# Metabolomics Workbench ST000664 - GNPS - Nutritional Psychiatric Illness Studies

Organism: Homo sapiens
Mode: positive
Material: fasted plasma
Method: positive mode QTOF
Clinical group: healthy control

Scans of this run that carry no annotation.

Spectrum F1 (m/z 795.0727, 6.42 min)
184.0739 = 999; 185.0775 = 188; 579.5372 = 564;
745.4776 = 127; 758.5654 = 267; 759.5709 = 321;
780.5516 = 376; 781.5632 = 307; 782.5746 = 274;
784.5878 = 643; 785.5867 = 582; 786.5891 = 470;
787.5969 = 267; 788.6020 = 136

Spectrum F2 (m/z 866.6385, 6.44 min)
184.0737 = 122; 808.5856 = 999; 866.6407 = 161

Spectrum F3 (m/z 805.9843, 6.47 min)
184.0736 = 999; 185.0764 = 48; 601.5164 = 55;
623.4987 = 260; 747.4880 = 327; 747.5707 = 189;
784.5858 = 668; 785.5881 = 821; 786.5934 = 233

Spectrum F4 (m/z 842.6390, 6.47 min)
184.0737 = 128; 784.5829 = 999; 842.6318 = 180

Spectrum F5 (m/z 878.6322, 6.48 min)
184.0727 = 104; 820.5861 = 999; 878.6324 = 212

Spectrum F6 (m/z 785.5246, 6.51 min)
86.0981 = 35; 125.0004 = 88; 184.0737 = 999;
184.9637 = 68; 185.0764 = 365; 497.3456 = 30;
783.0756 = 180

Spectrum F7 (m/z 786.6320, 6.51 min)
125.0003 = 63; 184.0741 = 999; 185.0768 = 522;
186.0785 = 262; 784.0703 = 138

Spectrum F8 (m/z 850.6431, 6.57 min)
184.0741 = 117; 792.5903 = 999; 850.6367 = 175

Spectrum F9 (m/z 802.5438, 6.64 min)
184.0736 = 183; 743.4948 = 33; 743.5788 = 42;
744.5832 = 435; 802.5557 = 999

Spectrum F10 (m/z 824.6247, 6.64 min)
184.0741 = 244; 766.5766 = 999; 824.6172 = 874

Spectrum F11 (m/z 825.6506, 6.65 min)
184.0740 = 205; 766.5739 = 66; 767.5804 = 999

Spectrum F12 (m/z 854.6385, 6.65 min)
184.0735 = 114; 796.5859 = 999; 854.6364 = 274

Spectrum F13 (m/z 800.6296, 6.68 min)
184.0734 = 336; 742.5740 = 999; 768.5903 = 54

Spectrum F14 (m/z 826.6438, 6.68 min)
184.0737 = 139; 768.5894 = 999; 826.6415 = 139

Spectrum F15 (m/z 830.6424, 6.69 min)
184.0730 = 156; 647.4978 = 37; 771.4893 = 44;
772.5880 = 999; 830.6413 = 184

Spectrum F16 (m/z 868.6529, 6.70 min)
184.0733 = 114; 810.6013 = 999; 868.6510 = 222

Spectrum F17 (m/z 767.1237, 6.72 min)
184.0727 = 999; 185.0763 = 89; 341.3101 = 44;
526.3247 = 31; 577.5188 = 31; 625.5182 = 333;
626.5226 = 723; 708.5029 = 58; 760.5867 = 171

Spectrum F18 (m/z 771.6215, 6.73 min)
184.0731 = 509; 185.0765 = 110; 186.0770 = 70;
577.5172 = 46; 599.5001 = 98; 723.4915 = 154;
760.5845 = 999; 761.5914 = 147

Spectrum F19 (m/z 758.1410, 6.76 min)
184.0739 = 999; 185.0766 = 66

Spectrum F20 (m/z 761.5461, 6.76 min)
86.0980 = 42; 125.0007 = 97; 184.0737 = 999;
184.8510 = 42; 184.9636 = 70; 185.0761 = 377;
496.3395 = 36; 497.3433 = 47; 578.5203 = 33;
759.1493 = 182

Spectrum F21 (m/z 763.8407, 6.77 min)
125.0008 = 31; 184.0742 = 999; 185.0772 = 455;
186.0786 = 334; 187.0810 = 51; 761.1523 = 62

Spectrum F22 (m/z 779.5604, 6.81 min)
184.0733 = 47; 478.3353 = 55; 504.3441 = 66;
577.5118 = 22; 596.5403 = 94; 637.5488 = 11;
638.5477 = 70; 651.4402 = 19; 720.5292 = 162;
739.4662 = 19; 760.5791 = 54; 760.6161 = 11;
762.5898 = 12; 779.5681 = 999

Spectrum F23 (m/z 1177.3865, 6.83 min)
184.0736 = 85; 760.5818 = 999; 761.5929 = 123;
782.5740 = 38; 808.5997 = 35; 834.6031 = 590;
835.6097 = 69

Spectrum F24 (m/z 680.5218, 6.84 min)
311.2329 = 110; 335.2549 = 373; 359.2649 = 108;
361.2708 = 221; 385.2720 = 74; 439.2098 = 72;
495.2726 = 159; 551.3170 = 92; 551.3377 = 107;
607.3906 = 260; 645.4773 = 165; 663.4537 = 525;
663.4998 = 209; 680.5247 = 999

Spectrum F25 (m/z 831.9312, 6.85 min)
184.0742 = 579; 185.0766 = 57; 649.5178 = 127;
773.5071 = 141; 810.6011 = 889; 811.6032 = 999;
812.6079 = 149

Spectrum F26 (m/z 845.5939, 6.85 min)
184.0737 = 138; 786.6002 = 90; 787.6047 = 999

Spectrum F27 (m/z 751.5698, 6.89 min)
203.1806 = 55; 292.2998 = 46; 293.3048 = 41;
361.2746 = 907; 362.2784 = 999; 387.2885 = 70;
388.2922 = 76; 390.2775 = 650; 391.2811 = 559;
484.2834 = 81; 485.2850 = 92; 609.5276 = 53;
610.5292 = 796; 733.5389 = 78

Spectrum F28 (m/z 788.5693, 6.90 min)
125.0004 = 62; 184.0742 = 999; 185.0768 = 522;
186.0788 = 256; 786.0845 = 138

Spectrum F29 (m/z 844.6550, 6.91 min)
184.0742 = 137; 786.6018 = 999; 844.6487 = 180

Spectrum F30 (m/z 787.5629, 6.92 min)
86.0984 = 41; 125.0010 = 101; 184.0742 = 999;
184.8514 = 44; 184.9641 = 63; 185.0765 = 382;
524.3690 = 45; 525.3750 = 54; 604.5380 = 33;
785.0837 = 212

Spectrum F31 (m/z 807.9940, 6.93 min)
184.0741 = 591; 185.0767 = 63; 625.5140 = 44;
749.5067 = 54; 786.6013 = 719; 787.6074 = 999;
788.6091 = 371

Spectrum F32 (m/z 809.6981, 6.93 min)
184.0742 = 999; 604.5395 = 31; 625.5204 = 38;
626.5209 = 138; 750.5121 = 189; 786.5991 = 185;
787.5988 = 40; 791.6445 = 41

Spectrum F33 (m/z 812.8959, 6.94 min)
125.0005 = 54; 184.0741 = 999; 185.0768 = 432;
186.0783 = 177; 809.9980 = 126

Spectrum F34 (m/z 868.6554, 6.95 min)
184.0738 = 112; 810.6004 = 999; 868.6522 = 158

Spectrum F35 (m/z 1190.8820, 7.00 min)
184.0735 = 108; 749.5154 = 45; 774.6022 = 37;
786.5959 = 999; 787.6072 = 405; 808.5778 = 925;
809.5845 = 483; 810.6011 = 164; 1190.8833 = 586

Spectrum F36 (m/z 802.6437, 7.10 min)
184.0737 = 272; 744.5912 = 999; 802.6338 = 820

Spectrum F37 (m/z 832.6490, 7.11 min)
184.0734 = 152; 649.5146 = 160; 773.5103 = 211;
774.6023 = 999

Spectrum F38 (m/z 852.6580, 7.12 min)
184.0733 = 136; 793.5069 = 63; 794.6040 = 999;
834.6048 = 34

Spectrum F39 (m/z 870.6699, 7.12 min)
184.0736 = 106; 812.6149 = 999; 870.6677 = 151

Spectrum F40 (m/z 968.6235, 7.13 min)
184.0737 = 108; 774.5991 = 999; 812.6124 = 90;
968.6331 = 263

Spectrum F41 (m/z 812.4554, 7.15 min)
86.0978 = 32; 125.0006 = 76; 184.0741 = 999;
184.9635 = 59; 524.3717 = 69; 810.0159 = 199

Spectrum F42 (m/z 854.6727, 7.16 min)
184.0722 = 120; 795.6040 = 39; 796.6181 = 999;
854.6622 = 176

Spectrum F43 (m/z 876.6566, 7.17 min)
184.0741 = 115; 777.5646 = 44; 816.5194 = 34;
818.6026 = 999; 876.6489 = 377

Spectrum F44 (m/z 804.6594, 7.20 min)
184.0743 = 138; 195.0359 = 42; 253.0903 = 168;
746.6074 = 999

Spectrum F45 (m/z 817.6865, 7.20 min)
184.0745 = 256; 634.5247 = 39; 758.5191 = 181;
759.5652 = 57; 759.6397 = 999; 817.6884 = 203

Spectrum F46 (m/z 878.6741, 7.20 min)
184.0739 = 103; 820.6234 = 999; 878.6741 = 156

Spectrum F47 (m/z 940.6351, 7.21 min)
184.0743 = 84; 195.0369 = 75; 371.0541 = 102;
389.0672 = 110; 746.6036 = 999; 940.6427 = 321

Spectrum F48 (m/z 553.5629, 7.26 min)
252.2676 = 46; 253.2728 = 43; 264.2696 = 474;
265.2727 = 511; 282.2789 = 67; 283.2829 = 77;
505.5182 = 41; 517.5167 = 144; 535.5286 = 999

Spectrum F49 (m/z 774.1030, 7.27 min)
184.0725 = 999; 185.0722 = 57; 185.0842 = 40;
601.4935 = 45; 633.5357 = 40; 725.5034 = 49;
726.5247 = 67; 731.5067 = 154; 762.5602 = 56;
762.5957 = 435; 762.6392 = 100; 763.6033 = 382;
763.6431 = 41; 771.1339 = 48

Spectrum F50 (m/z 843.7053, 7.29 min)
184.0732 = 206; 785.6516 = 999; 843.6973 = 136

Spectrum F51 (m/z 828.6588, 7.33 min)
184.0732 = 233; 385.2724 = 86; 444.3264 = 56;
769.4977 = 48; 770.6055 = 999; 811.6674 = 58

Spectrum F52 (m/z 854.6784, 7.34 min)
184.0732 = 113; 796.6228 = 999; 854.6692 = 146

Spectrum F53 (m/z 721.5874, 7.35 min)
579.5355 = 102; 580.5380 = 999

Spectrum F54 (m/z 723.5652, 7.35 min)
580.5381 = 361; 581.5447 = 221; 582.5449 = 999;
723.5633 = 830

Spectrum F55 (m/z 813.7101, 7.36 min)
124.9995 = 33; 184.0738 = 999; 185.0763 = 374;
186.0777 = 138; 795.6616 = 92; 811.0595 = 66

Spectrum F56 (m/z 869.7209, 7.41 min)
184.0735 = 179; 811.6664 = 999; 869.7189 = 158

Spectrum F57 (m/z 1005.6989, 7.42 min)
184.0735 = 129; 811.5900 = 53; 811.6686 = 999;
1005.6910 = 221

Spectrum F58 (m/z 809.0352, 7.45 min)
184.0733 = 999; 624.5781 = 66; 625.5146 = 86;
625.5718 = 475; 626.6001 = 111; 748.5681 = 108;
749.5129 = 141; 749.5654 = 534; 750.5673 = 119;
750.5981 = 72; 783.6433 = 118; 784.5771 = 88;
785.6727 = 93; 788.5992 = 59

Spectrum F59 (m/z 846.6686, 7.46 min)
184.0734 = 143; 788.6151 = 999

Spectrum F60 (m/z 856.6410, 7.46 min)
184.0727 = 129; 796.6331 = 22; 797.5292 = 24;
798.6318 = 417; 856.6422 = 999

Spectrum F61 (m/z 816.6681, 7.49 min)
184.0737 = 999; 185.0767 = 221; 186.0776 = 78;
758.5676 = 774; 811.6708 = 39; 814.0174 = 63

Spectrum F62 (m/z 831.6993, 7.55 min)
184.0735 = 337; 773.6516 = 641; 831.6921 = 999

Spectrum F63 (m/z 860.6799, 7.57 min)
184.0735 = 131; 677.5496 = 146; 801.5416 = 192;
802.6305 = 999

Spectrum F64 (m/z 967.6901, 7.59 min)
184.0733 = 138; 773.6497 = 999; 967.6775 = 263

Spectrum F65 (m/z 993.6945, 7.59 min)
184.0736 = 122; 799.6687 = 999; 993.6968 = 236

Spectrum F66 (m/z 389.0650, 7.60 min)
116.9683 = 283; 134.9776 = 48; 195.0363 = 999;
371.0541 = 210; 389.0667 = 66

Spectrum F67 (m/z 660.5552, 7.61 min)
287.2394 = 53; 289.2652 = 45; 313.2724 = 78;
337.2744 = 265; 339.2892 = 359; 361.2696 = 128;
363.2932 = 106; 365.2932 = 38; 365.3336 = 62;
417.3535 = 41; 625.5096 = 914; 642.5364 = 63;
643.5268 = 722; 660.5482 = 999

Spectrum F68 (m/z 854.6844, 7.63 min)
184.0738 = 117; 671.6209 = 31; 795.6066 = 47;
796.6167 = 999

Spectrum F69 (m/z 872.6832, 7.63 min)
184.0738 = 195; 814.6309 = 999

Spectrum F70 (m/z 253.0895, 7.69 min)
59.0627 = 425; 116.9683 = 719; 134.9792 = 61;
195.0358 = 999; 253.0904 = 105

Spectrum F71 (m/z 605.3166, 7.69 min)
215.1428 = 21; 217.0204 = 242; 223.0479 = 42;
241.0682 = 15; 271.2052 = 27; 279.1153 = 133;
297.1270 = 29; 335.1796 = 90; 411.0465 = 168;
493.1864 = 13; 493.2063 = 17; 549.2382 = 10;
549.2612 = 11; 605.3113 = 999

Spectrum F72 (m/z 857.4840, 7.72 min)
184.0732 = 183; 195.0362 = 529; 799.6671 = 999;
857.4789 = 851

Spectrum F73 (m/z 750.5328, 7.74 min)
88.0765 = 44; 184.0754 = 493; 185.0771 = 141;
359.2516 = 59; 359.2690 = 108; 390.2808 = 184;
551.3268 = 146; 579.5235 = 261; 607.4019 = 127;
607.4123 = 51; 609.5085 = 128; 663.4425 = 306;
663.4715 = 160; 750.5321 = 999

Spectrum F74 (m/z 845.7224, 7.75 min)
184.0740 = 202; 787.6671 = 999; 845.7203 = 149

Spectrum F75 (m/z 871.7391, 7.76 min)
184.0737 = 196; 813.6813 = 999; 871.7363 = 133

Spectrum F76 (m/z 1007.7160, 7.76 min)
184.0737 = 139; 813.6839 = 999; 1007.7122 = 193

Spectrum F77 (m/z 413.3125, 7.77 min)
146.8750 = 62; 148.8888 = 81; 162.9485 = 202;
222.0184 = 82; 232.9843 = 833; 250.9937 = 202;
264.2690 = 134; 293.0070 = 853; 311.0217 = 183;
353.0288 = 104; 353.0618 = 108; 396.3926 = 77;
404.3083 = 318; 413.3158 = 999

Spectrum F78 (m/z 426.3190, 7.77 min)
86.0981 = 17; 118.9214 = 14; 136.9333 = 16;
162.9466 = 150; 180.9568 = 19; 184.0734 = 27;
222.0198 = 50; 222.0336 = 19; 240.0350 = 25;
264.2695 = 142; 411.3102 = 12; 417.3151 = 181;
417.8117 = 12; 426.3199 = 999

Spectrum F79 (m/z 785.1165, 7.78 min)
125.0003 = 58; 184.0739 = 999; 643.5732 = 39;
643.6027 = 78; 760.5750 = 43; 774.6161 = 43;
783.1317 = 87

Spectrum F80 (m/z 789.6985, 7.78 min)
184.0741 = 999; 185.0769 = 333; 186.0780 = 124;
771.6624 = 79; 787.1430 = 38

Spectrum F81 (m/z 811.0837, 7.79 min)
184.0741 = 615; 587.5891 = 46; 626.5827 = 244;
627.5887 = 566; 628.5792 = 66; 628.6066 = 35;
652.6094 = 42; 750.5759 = 272; 751.5789 = 999;
752.5839 = 299; 776.5752 = 59; 776.6085 = 73;
787.6603 = 167; 808.5836 = 39

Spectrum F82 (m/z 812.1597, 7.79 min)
184.0737 = 841; 626.5838 = 109; 627.5790 = 117;
652.6008 = 135; 750.5742 = 179; 751.5794 = 186;
752.5818 = 112; 776.5880 = 191; 777.6025 = 119;
787.6725 = 531; 788.6688 = 606; 809.6500 = 999;
810.6516 = 964; 812.1622 = 265

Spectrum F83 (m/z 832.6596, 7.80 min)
184.0732 = 67; 385.2798 = 14; 517.8547 = 15;
612.6161 = 56; 630.6161 = 47; 649.5218 = 30;
670.6382 = 18; 691.5944 = 14; 773.5009 = 14;
774.6381 = 436; 792.5487 = 14; 803.1199 = 41;
832.6544 = 999

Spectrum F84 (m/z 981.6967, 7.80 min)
184.0740 = 146; 787.6693 = 999; 981.6912 = 216

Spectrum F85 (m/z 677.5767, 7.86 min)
59.0637 = 278; 308.2195 = 73; 338.3008 = 30;
579.5302 = 863; 677.5682 = 999

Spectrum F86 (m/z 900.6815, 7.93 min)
184.0739 = 126; 841.6012 = 10; 842.6614 = 140;
897.7968 = 8; 900.6842 = 999

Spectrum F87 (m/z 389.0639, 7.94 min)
116.9686 = 271; 134.9791 = 38; 195.0366 = 999;
371.0543 = 204; 389.0690 = 56

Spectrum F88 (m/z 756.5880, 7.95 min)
184.0737 = 11; 313.2756 = 10; 335.3308 = 15;
337.2743 = 282; 365.3024 = 15; 420.3242 = 160;
460.2846 = 30; 615.5680 = 107; 738.5766 = 12;
756.5856 = 999

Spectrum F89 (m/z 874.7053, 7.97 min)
184.0736 = 305; 816.6585 = 999

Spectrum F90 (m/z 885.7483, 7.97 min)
184.0730 = 139; 825.6710 = 43; 827.6955 = 999;
885.7444 = 142

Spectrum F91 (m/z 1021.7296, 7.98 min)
184.0727 = 122; 827.6959 = 999; 1021.7278 = 322
